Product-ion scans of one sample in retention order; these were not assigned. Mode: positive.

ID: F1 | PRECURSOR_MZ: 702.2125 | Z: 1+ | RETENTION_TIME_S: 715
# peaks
147.067 / 359
149.045 / 900
223.064 / 2610
225.042 / 675
266.999 / 1799
281.051 / 3049
285.010 / 1623
297.082 / 337
299.063 / 1306
341.018 / 4130
355.070 / 9999
359.029 / 1866
371.101 / 496
429.089 / 1070

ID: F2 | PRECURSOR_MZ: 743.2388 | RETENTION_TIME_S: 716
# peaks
441.364 / 2355
520.955 / 3567
522.165 / 3390
615.477 / 6676
658.725 / 9999
660.985 / 2162
682.986 / 2462
685.575 / 5969
699.406 / 4243
704.775 / 4396
707.248 / 2966
708.350 / 4997
725.375 / 6812
726.470 / 2647

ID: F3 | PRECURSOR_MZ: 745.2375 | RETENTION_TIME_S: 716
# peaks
199.172 / 2461
375.039 / 9999
386.900 / 5024
443.277 / 3801
449.048 / 5229
478.381 / 2356
499.153 / 2459
520.149 / 3523
639.259 / 7104
644.036 / 3086
645.272 / 2756
659.153 / 4616
660.149 / 5981
685.638 / 2881

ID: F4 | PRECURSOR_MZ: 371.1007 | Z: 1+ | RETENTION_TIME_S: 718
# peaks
91.057 / 155
149.045 / 680
223.063 / 137
266.999 / 8681
268.979 / 420
281.051 / 1382
285.010 / 9999
299.061 / 550
339.039 / 491
355.070 / 9604

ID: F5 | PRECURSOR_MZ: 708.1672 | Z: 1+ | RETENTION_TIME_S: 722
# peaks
673.188 / 9999

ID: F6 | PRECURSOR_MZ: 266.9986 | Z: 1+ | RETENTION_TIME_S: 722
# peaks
250.968 / 311
251.974 / 50
266.999 / 9999

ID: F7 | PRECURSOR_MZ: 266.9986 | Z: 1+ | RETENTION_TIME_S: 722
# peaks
122.034 / 1597
129.049 / 7115
129.998 / 1592
157.145 / 4895
176.159 / 9999
184.038 / 2188
208.239 / 4271
209.073 / 1936
225.275 / 2382
239.254 / 2050
249.245 / 1802
253.861 / 4366
255.948 / 4302
257.022 / 5182

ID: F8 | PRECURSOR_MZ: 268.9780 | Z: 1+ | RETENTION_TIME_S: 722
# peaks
125.144 / 84
165.214 / 89
171.047 / 83
248.978 / 118
251.965 / 157
252.965 / 141
254.955 / 130
268.979 / 9999

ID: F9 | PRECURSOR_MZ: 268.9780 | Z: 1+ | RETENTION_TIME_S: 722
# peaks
121.086 / 6590
123.160 / 5795
187.109 / 3574
190.077 / 4022
241.126 / 9999
265.975 / 9427

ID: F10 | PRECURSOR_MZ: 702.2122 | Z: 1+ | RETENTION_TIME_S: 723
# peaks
121.916 / 331
149.045 / 703
207.033 / 737
223.063 / 3361
225.042 / 1033
266.998 / 1846
281.051 / 3552
285.009 / 1800
299.062 / 1523
341.018 / 4065
355.070 / 9999
359.028 / 2113
429.089 / 1194
676.313 / 306

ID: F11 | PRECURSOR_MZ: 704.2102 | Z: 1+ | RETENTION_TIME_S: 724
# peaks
223.121 / 2207
297.132 / 1279
357.038 / 1550
371.247 / 1899
373.165 / 2839
429.093 / 1645
430.098 / 1653
431.115 / 3725
445.178 / 2795
446.084 / 2898
447.070 / 7665
653.095 / 1277
668.456 / 2037
669.108 / 9999

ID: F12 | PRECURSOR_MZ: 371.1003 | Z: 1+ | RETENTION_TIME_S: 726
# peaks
104.927 / 141
115.920 / 134
149.045 / 857
150.181 / 126
266.999 / 9057
268.978 / 346
281.051 / 1284
285.009 / 9999
293.036 / 131
299.062 / 632
339.037 / 493
355.070 / 9857

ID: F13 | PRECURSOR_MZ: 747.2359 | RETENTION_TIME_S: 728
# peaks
357.115 / 2849
375.085 / 4895
376.208 / 2010
377.009 / 2242
449.222 / 3737
469.222 / 2529
533.431 / 2031
547.383 / 2232
605.583 / 2071
661.947 / 4641
686.806 / 4375
689.414 / 3786
729.366 / 9999
730.396 / 3542

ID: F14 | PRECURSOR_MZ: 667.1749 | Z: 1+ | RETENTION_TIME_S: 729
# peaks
429.101 / 5779
523.478 / 3057
549.133 / 4573
579.014 / 2791
582.119 / 6399
585.194 / 5360
606.699 / 2893
607.431 / 3194
608.959 / 9999
629.351 / 3983
631.226 / 4398
648.266 / 5134
649.382 / 8658
650.339 / 5040

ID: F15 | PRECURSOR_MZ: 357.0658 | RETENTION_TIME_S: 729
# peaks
94.945 / 55
187.230 / 72
232.931 / 61
258.834 / 57
260.739 / 72
266.999 / 618
268.000 / 721
268.996 / 1804
285.009 / 671
286.010 / 678
287.006 / 2007
340.996 / 97
341.037 / 247
357.067 / 9999

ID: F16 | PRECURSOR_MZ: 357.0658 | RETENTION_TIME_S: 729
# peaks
265.308 / 881
267.001 / 2531
267.983 / 3823
268.935 / 9999
270.038 / 1236
270.877 / 524
283.218 / 307
284.943 / 525
286.084 / 1274
286.952 / 3889
297.059 / 655
299.155 / 549
339.143 / 2771
341.141 / 405

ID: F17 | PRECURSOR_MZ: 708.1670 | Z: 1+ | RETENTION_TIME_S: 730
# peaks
706.736 / 60
706.858 / 58
707.168 / 9999
707.414 / 63
707.462 / 55
707.531 / 63
707.639 / 63
707.699 / 53
707.814 / 55
707.932 / 51
707.974 / 55
708.169 / 9120

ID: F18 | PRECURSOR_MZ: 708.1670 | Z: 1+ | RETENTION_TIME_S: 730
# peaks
622.907 / 9999

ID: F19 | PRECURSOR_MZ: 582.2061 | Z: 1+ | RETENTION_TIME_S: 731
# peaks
147.065 / 2048
149.044 / 2876
221.084 / 699
223.064 / 2588
225.042 / 614
251.096 / 872
266.995 / 1237
281.051 / 9999
285.011 / 1247
299.061 / 4231
326.966 / 1268
341.017 / 1477
355.070 / 8393
415.038 / 3427

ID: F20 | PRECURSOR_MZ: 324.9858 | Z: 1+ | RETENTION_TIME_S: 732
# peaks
114.147 / 766
135.108 / 1063
239.025 / 604
263.150 / 1146
265.030 / 1232
266.071 / 1125
279.189 / 784
280.220 / 1501
289.126 / 2218
293.256 / 1594
297.222 / 1354
306.205 / 1256
307.265 / 9999
308.336 / 1116

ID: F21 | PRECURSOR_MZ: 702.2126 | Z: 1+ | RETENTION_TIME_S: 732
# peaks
145.810 / 854
223.064 / 2561
225.043 / 1023
266.997 / 1089
281.051 / 2925
285.009 / 1158
299.060 / 1058
341.018 / 4304
355.070 / 9999
359.028 / 1950
372.052 / 766
429.090 / 1542
498.474 / 693
602.431 / 748

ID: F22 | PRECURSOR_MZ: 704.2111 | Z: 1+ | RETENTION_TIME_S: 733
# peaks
223.147 / 1468
297.172 / 973
355.171 / 1649
357.097 / 1174
371.167 / 1428
372.069 / 1020
373.161 / 2551
429.939 / 1204
431.023 / 4409
445.089 / 4101
446.114 / 2462
447.121 / 8422
668.921 / 9999
687.352 / 1100

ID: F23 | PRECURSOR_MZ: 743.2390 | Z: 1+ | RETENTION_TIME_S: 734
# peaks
311.316 / 2305
385.363 / 2437
409.092 / 2439
553.441 / 1983
657.759 / 9999
658.871 / 2705
669.322 / 2562
680.428 / 2046
684.211 / 3049
685.144 / 3924
707.245 / 3504
724.812 / 3623
725.498 / 4237
726.295 / 2802

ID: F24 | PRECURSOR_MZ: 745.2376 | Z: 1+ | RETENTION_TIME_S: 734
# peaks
312.322 / 2102
561.290 / 2880
641.752 / 1717
660.580 / 9438
665.095 / 3495
681.817 / 2276
685.235 / 3678
687.012 / 3347
701.312 / 3965
709.720 / 3528
713.014 / 1635
726.457 / 2072
727.341 / 9999
728.672 / 4968

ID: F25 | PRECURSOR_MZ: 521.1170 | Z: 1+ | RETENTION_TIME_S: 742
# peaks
95.085 / 703
120.920 / 543
149.045 / 1215
207.033 / 2048
223.063 / 9999
225.043 / 2890
236.276 / 599
255.209 / 528
281.051 / 9755
299.061 / 5620
301.156 / 586
326.959 / 654
400.985 / 1361
415.042 / 996

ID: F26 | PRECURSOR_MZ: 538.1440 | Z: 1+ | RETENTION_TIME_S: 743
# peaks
281.260 / 261
372.118 / 192
428.877 / 140
447.184 / 183
452.973 / 530
453.979 / 200
478.172 / 231
479.305 / 136
480.191 / 278
481.138 / 350
503.976 / 173
505.120 / 472
519.766 / 246
521.040 / 9999

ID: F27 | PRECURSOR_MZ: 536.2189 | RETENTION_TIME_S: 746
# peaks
281.040 / 2202
370.113 / 808
445.067 / 1444
450.876 / 2374
451.803 / 763
476.015 / 812
477.002 / 1765
478.009 / 1224
479.083 / 1114
503.044 / 3049
518.278 / 2102
519.096 / 9999
527.246 / 2320
527.877 / 909

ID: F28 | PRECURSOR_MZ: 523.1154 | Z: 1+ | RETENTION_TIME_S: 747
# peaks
223.116 / 5200
224.157 / 2005
225.093 / 4570
281.016 / 6562
282.124 / 3691
283.019 / 8666
297.065 / 3313
298.060 / 1199
299.001 / 8549
300.244 / 1557
301.015 / 5766
439.008 / 1261
491.027 / 1496
505.121 / 9999

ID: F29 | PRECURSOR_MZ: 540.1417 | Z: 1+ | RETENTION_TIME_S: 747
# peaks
163.110 / 9775
205.256 / 8531
225.837 / 8270
227.225 / 8285
282.332 / 6866
299.160 / 8725
338.731 / 9999
371.335 / 8606
468.064 / 7883
534.680 / 8256

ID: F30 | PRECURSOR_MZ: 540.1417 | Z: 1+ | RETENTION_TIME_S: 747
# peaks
285.175 / 228
327.183 / 1493
420.048 / 301
424.958 / 242
455.134 / 1187
480.228 / 364
481.311 / 699
482.157 / 565
495.784 / 378
504.059 / 280
521.335 / 547
522.129 / 2390
523.220 / 9999
524.541 / 272

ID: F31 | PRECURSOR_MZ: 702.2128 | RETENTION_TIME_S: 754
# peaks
297.020 / 1537
355.148 / 1835
371.159 / 5439
429.129 / 3825
445.151 / 9999
519.059 / 1631
616.928 / 3852
617.978 / 2163
644.177 / 1628
666.289 / 1566
667.163 / 6586
683.832 / 1520
684.679 / 2859
685.551 / 6957

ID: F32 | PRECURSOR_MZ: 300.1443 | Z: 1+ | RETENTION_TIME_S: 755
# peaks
107.993 / 1021
168.113 / 2253
198.102 / 2115
215.144 / 1488
222.201 / 970
240.132 / 2469
240.882 / 2537
242.001 / 2727
244.199 / 1517
257.119 / 1358
258.982 / 1787
264.140 / 1014
282.261 / 7693
283.217 / 9999

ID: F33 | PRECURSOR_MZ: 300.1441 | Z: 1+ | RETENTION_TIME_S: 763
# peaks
168.158 / 1206
181.080 / 605
199.253 / 665
214.987 / 806
225.200 / 931
237.267 / 1325
240.088 / 1624
241.132 / 728
242.101 / 1111
259.166 / 674
265.161 / 577
268.112 / 734
282.157 / 2771
283.175 / 9999

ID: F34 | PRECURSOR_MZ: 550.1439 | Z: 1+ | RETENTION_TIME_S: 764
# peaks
237.284 / 2028
418.370 / 5408
465.120 / 4361
465.998 / 3152
486.873 / 1560
490.231 / 3041
491.197 / 3178
492.080 / 5400
506.833 / 1394
531.540 / 3232
532.478 / 5730
533.273 / 9999
540.817 / 4615
541.586 / 8182

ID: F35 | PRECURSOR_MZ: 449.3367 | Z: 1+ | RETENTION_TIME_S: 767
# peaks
112.892 / 4853
123.117 / 5221
123.929 / 5424
128.953 / 9999
213.253 / 4969
227.891 / 5816
232.211 / 6079
292.217 / 6053
414.832 / 5991

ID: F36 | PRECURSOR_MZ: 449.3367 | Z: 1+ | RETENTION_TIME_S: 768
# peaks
85.092 / 3473
141.157 / 4465
290.091 / 9999
291.180 / 8587
363.982 / 5017
364.796 / 7604
386.887 / 3070
389.044 / 6477
390.921 / 8032
391.811 / 3619
413.261 / 4685
431.321 / 7672
432.100 / 6477
433.122 / 6283

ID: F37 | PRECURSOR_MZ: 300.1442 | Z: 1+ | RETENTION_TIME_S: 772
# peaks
143.179 / 1245
184.215 / 1453
215.058 / 2220
240.015 / 4929
241.041 / 3457
242.011 / 5157
243.091 / 4484
245.057 / 2096
258.185 / 2695
259.033 / 4063
264.264 / 1186
281.190 / 5328
282.139 / 9999
283.218 / 8885

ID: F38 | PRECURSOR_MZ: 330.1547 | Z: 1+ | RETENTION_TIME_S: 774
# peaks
145.113 / 265
186.099 / 1431
207.095 / 878
244.919 / 241
258.105 / 446
270.232 / 1182
271.068 / 341
272.099 / 507
286.116 / 262
288.956 / 249
311.238 / 235
312.325 / 781
313.212 / 838
330.157 / 9999

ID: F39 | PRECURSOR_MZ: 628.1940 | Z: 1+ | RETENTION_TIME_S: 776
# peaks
133.086 / 615
149.044 / 350
195.159 / 373
223.064 / 2065
267.000 / 1312
281.051 / 2304
285.009 / 1804
297.085 / 504
299.063 / 1291
341.018 / 738
355.070 / 9999
359.027 / 445
429.081 / 399
453.332 / 386

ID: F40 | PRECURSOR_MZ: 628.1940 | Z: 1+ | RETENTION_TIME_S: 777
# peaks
209.091 / 312
237.171 / 164
281.108 / 179
355.062 / 9999
355.693 / 229
371.055 / 1698
373.189 / 221
445.135 / 427
543.008 / 407
576.338 / 581
577.106 / 3977
579.104 / 261
610.638 / 268
611.490 / 650

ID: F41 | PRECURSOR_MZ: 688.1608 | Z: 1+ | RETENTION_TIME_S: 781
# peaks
147.065 / 1631
149.045 / 2616
223.064 / 3435
281.051 / 3774
299.061 / 1583
326.966 / 1514
341.017 / 1895
355.070 / 2666
400.984 / 9999
415.036 / 5087
418.996 / 2284
460.951 / 2790
475.002 / 2351
489.055 / 2007

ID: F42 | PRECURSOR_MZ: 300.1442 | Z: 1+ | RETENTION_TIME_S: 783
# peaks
106.127 / 815
123.998 / 608
168.106 / 2119
180.171 / 781
212.105 / 1396
240.128 / 950
240.979 / 2759
242.203 / 950
245.062 / 1459
264.008 / 2858
268.201 / 699
282.161 / 4800
283.197 / 9999
291.362 / 1923

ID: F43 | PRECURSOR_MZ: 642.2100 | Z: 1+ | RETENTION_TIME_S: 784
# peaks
147.065 / 536
149.044 / 290
221.084 / 530
223.064 / 1389
225.043 / 470
237.079 / 4377
266.999 / 1549
281.051 / 2198
285.010 / 1745
299.062 / 1189
341.018 / 1996
355.070 / 9999
359.029 / 924
371.101 / 450

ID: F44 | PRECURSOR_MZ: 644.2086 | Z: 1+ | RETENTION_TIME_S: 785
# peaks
222.970 / 800
225.033 / 549
355.069 / 886
356.059 / 614
357.038 / 1413
371.129 / 1346
372.053 / 976
373.064 / 2622
445.162 / 369
446.123 / 568
447.082 / 1472
593.946 / 845
595.088 / 9999
609.110 / 1576

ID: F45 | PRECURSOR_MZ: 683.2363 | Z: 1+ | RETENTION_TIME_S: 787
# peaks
460.903 / 1950
568.009 / 966
594.889 / 9999
595.891 / 1425
597.791 / 1285
620.131 / 838
623.145 / 1218
625.018 / 1066
639.396 / 879
645.480 / 1233
647.195 / 953
652.833 / 1242
665.029 / 1531
674.550 / 866

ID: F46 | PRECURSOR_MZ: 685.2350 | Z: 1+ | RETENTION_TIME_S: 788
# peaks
342.245 / 1757
429.278 / 1784
430.117 / 3198
440.704 / 2262
557.088 / 3203
568.810 / 1484
596.926 / 3649
600.036 / 1938
603.207 / 1704
623.701 / 1501
625.240 / 2842
626.978 / 4863
667.349 / 7219
668.557 / 9999

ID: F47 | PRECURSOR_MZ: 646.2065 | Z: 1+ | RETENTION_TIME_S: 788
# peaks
225.011 / 917
357.045 / 1667
358.076 / 554
359.132 / 909
371.112 / 541
373.194 / 2306
374.175 / 1243
375.097 / 1561
447.079 / 1052
448.286 / 812
449.118 / 1610
596.457 / 2514
597.162 / 9999
611.168 / 1860

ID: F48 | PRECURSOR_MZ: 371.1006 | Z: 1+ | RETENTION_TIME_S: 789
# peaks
91.057 / 103
149.045 / 776
223.063 / 200
266.999 / 8798
268.979 / 375
281.051 / 1242
285.010 / 9999
299.062 / 575
339.037 / 463
355.070 / 9398

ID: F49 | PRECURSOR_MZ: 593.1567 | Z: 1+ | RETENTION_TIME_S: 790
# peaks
221.076 / 118
281.042 / 193
355.070 / 9999
371.083 / 1323
533.379 / 105
575.511 / 158
577.048 / 1175
584.970 / 166

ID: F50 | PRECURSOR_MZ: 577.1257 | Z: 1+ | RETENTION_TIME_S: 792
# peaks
147.065 / 2641
149.045 / 5454
221.084 / 9999
239.095 / 2060
267.000 / 1925
281.051 / 6284
285.010 / 2218
299.062 / 2788
326.967 / 1339
344.978 / 1037
355.070 / 5991
400.985 / 6205
415.036 / 2251
418.997 / 947

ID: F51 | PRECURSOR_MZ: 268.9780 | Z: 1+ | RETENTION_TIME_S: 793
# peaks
195.176 / 95
198.835 / 100
209.202 / 98
236.795 / 113
251.967 / 198
252.966 / 238
268.980 / 9999

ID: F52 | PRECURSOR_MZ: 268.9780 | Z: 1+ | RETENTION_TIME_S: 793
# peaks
90.967 / 1102
127.117 / 754
134.857 / 1102
167.113 / 613
173.183 / 874
184.205 / 1160
199.085 / 2141
205.013 / 2320
209.040 / 2363
226.238 / 1297
237.273 / 2885
250.205 / 934
251.221 / 9999
252.179 / 745

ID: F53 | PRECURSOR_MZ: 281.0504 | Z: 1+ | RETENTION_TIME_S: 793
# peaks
111.035 / 859
149.066 / 824
151.114 / 2201
167.180 / 1636
169.151 / 1742
181.196 / 2742
204.984 / 2806
206.216 / 5968
207.107 / 9999
221.112 / 2950
235.165 / 1859
245.049 / 2720
263.266 / 7873
276.890 / 855

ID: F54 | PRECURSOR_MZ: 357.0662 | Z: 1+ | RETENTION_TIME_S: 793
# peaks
267.093 / 4465
268.010 / 7316
268.989 / 9999
270.029 / 415
271.013 / 788
283.321 / 126
285.024 / 853
286.078 / 1680
287.055 / 2504
287.893 / 103
297.092 / 161
298.936 / 115
340.181 / 576
341.120 / 837

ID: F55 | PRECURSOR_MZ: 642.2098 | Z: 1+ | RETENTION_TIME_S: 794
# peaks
162.197 / 421
175.945 / 454
215.827 / 478
223.064 / 1217
237.079 / 5000
266.997 / 1051
281.051 / 2683
285.010 / 1520
299.060 / 1184
341.017 / 2099
355.070 / 9999
359.031 / 694
415.941 / 456
463.724 / 403

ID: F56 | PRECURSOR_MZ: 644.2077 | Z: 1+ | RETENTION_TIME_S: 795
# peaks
223.074 / 831
355.100 / 1058
357.175 / 1918
371.005 / 1626
372.124 / 820
373.136 / 2722
445.145 / 423
446.135 / 444
447.146 / 1665
579.170 / 507
593.457 / 524
594.244 / 1131
595.103 / 9999
609.240 / 1247

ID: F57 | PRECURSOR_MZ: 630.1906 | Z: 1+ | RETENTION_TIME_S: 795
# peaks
149.044 / 214
207.032 / 559
223.064 / 4611
225.043 / 1221
266.999 / 1673
281.051 / 3642
285.010 / 1919
297.083 / 298
299.062 / 1540
341.017 / 842
355.070 / 9999
359.028 / 361
371.101 / 577
429.091 / 166

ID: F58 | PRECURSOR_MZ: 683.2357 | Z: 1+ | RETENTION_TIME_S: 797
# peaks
243.118 / 1541
308.933 / 1665
324.952 / 1846
583.772 / 1882
595.013 / 9999
597.944 / 2678
620.123 / 1706
622.047 / 2197
623.243 / 5652
623.868 / 2633
625.054 / 4190
625.841 / 2363
665.219 / 2321
674.011 / 1579

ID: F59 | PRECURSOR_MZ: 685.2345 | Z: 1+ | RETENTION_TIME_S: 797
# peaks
238.172 / 1627
439.481 / 4694
497.436 / 2174
536.008 / 1710
569.596 / 1538
593.965 / 1870
597.015 / 3161
599.676 / 5400
600.799 / 3132
626.149 / 1481
627.121 / 2907
667.533 / 7299
668.553 / 9999
685.242 / 6035

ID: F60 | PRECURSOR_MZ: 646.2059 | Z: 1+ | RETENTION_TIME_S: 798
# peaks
225.041 / 399
356.064 / 431
357.088 / 1588
359.130 / 453
371.081 / 412
373.062 / 1306
374.078 / 1003
375.163 / 1493
447.278 / 476
449.137 / 948
581.008 / 607
597.013 / 9999
611.303 / 951
629.548 / 738

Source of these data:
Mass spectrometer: LTQ Velos ETD
This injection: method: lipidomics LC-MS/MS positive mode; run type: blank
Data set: Undiagnosed Disease Network Study Results, CSF lipidomics and metabolomics
Keywords: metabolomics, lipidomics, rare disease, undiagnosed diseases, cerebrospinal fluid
